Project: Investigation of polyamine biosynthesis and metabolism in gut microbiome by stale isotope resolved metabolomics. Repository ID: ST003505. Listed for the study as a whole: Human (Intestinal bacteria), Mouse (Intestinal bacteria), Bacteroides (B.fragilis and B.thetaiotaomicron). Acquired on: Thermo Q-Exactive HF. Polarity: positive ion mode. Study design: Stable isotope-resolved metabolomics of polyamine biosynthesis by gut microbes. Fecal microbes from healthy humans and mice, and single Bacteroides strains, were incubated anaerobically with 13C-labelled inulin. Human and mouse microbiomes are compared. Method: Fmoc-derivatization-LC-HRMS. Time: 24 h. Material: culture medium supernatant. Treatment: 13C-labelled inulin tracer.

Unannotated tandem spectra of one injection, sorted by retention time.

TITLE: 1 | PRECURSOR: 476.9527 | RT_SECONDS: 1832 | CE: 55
| peak | m/z (Th) | RA |
| ---: | ---: | ---: |
| 1 | 193.427 | 100 |
| 2 | 291.197 | 92 |
| 3 | 80.361 | 88 |
| 4 | 124.951 | 82 |
| 5 | 78.857 | 80 |
| 6 | 105.239 | 80 |
| 7 | 52.772 | 70 |

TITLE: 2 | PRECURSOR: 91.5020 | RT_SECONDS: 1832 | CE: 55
| peak | m/z (Th) | RA |
| ---: | ---: | ---: |
| 1 | 88.180 | 100 |
| 2 | 88.733 | 96 |
| 3 | 61.784 | 86 |
| 4 | 84.993 | 85 |
| 5 | 65.782 | 85 |
| 6 | 50.403 | 63 |

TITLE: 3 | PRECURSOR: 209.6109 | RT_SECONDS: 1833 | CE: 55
| peak | m/z (Th) | RA |
| ---: | ---: | ---: |
| 1 | 97.962 | 100 |
| 2 | 79.537 | 89 |
| 3 | 113.644 | 88 |

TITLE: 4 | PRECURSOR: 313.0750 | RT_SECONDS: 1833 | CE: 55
| peak | m/z (Th) | RA |
| ---: | ---: | ---: |
| 1 | 87.083 | 100 |
| 2 | 234.785 | 87 |
| 3 | 177.992 | 80 |
| 4 | 51.949 | 68 |

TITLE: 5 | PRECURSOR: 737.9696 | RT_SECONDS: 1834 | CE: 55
| peak | m/z (Th) | RA |
| ---: | ---: | ---: |
| 1 | 88.069 | 100 |
| 2 | 269.742 | 95 |
| 3 | 71.007 | 93 |
| 4 | 51.931 | 86 |

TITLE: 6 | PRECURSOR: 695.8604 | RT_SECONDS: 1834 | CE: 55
| peak | m/z (Th) | RA |
| ---: | ---: | ---: |
| 1 | 542.413 | 100 |
| 2 | 97.798 | 82 |
| 3 | 99.344 | 78 |
| 4 | 389.938 | 78 |
| 5 | 152.351 | 75 |
| 6 | 93.240 | 73 |
| 7 | 80.478 | 68 |
| 8 | 70.606 | 67 |
| 9 | 71.256 | 66 |
| 10 | 53.602 | 64 |
| 11 | 70.494 | 61 |

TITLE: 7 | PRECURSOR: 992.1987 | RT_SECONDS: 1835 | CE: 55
| peak | m/z (Th) | RA |
| ---: | ---: | ---: |
| 1 | 221.211 | 100 |
| 2 | 651.283 | 92 |
| 3 | 376.948 | 86 |
| 4 | 322.938 | 84 |
| 5 | 425.162 | 82 |
| 6 | 395.846 | 81 |
| 7 | 68.961 | 73 |

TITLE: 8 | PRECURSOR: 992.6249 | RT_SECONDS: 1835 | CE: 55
| peak | m/z (Th) | RA |
| ---: | ---: | ---: |
| 1 | 378.989 | 100 |
| 2 | 418.020 | 93 |
| 3 | 431.705 | 88 |
| 4 | 440.883 | 88 |
| 5 | 917.437 | 82 |
| 6 | 292.340 | 78 |
| 7 | 95.038 | 76 |
| 8 | 236.273 | 75 |
| 9 | 136.949 | 73 |
| 10 | 129.027 | 71 |
| 11 | 119.944 | 69 |

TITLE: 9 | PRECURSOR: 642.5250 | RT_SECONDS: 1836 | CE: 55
| peak | m/z (Th) | RA |
| ---: | ---: | ---: |
| 1 | 297.889 | 100 |
| 2 | 270.510 | 90 |
| 3 | 229.157 | 85 |
| 4 | 51.387 | 84 |
| 5 | 586.619 | 82 |
| 6 | 100.372 | 69 |

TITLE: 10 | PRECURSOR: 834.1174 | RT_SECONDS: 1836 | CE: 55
| peak | m/z (Th) | RA |
| ---: | ---: | ---: |
| 1 | 822.193 | 100 |
| 2 | 361.659 | 87 |
| 3 | 310.922 | 77 |
| 4 | 89.979 | 76 |
| 5 | 74.946 | 76 |
| 6 | 66.057 | 75 |

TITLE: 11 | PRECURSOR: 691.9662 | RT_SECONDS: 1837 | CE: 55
| peak | m/z (Th) | RA |
| ---: | ---: | ---: |
| 1 | 609.483 | 100 |
| 2 | 594.073 | 85 |
| 3 | 98.136 | 75 |
| 4 | 85.958 | 65 |

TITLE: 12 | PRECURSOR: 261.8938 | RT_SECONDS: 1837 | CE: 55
| peak | m/z (Th) | RA |
| ---: | ---: | ---: |
| 1 | 154.520 | 100 |
| 2 | 165.051 | 88 |
| 3 | 145.682 | 85 |
| 4 | 124.818 | 84 |
| 5 | 248.871 | 82 |
| 6 | 65.542 | 77 |
| 7 | 96.581 | 77 |
| 8 | 53.475 | 75 |
| 9 | 76.838 | 73 |
| 10 | 57.240 | 72 |
| 11 | 53.473 | 71 |
| 12 | 66.750 | 68 |
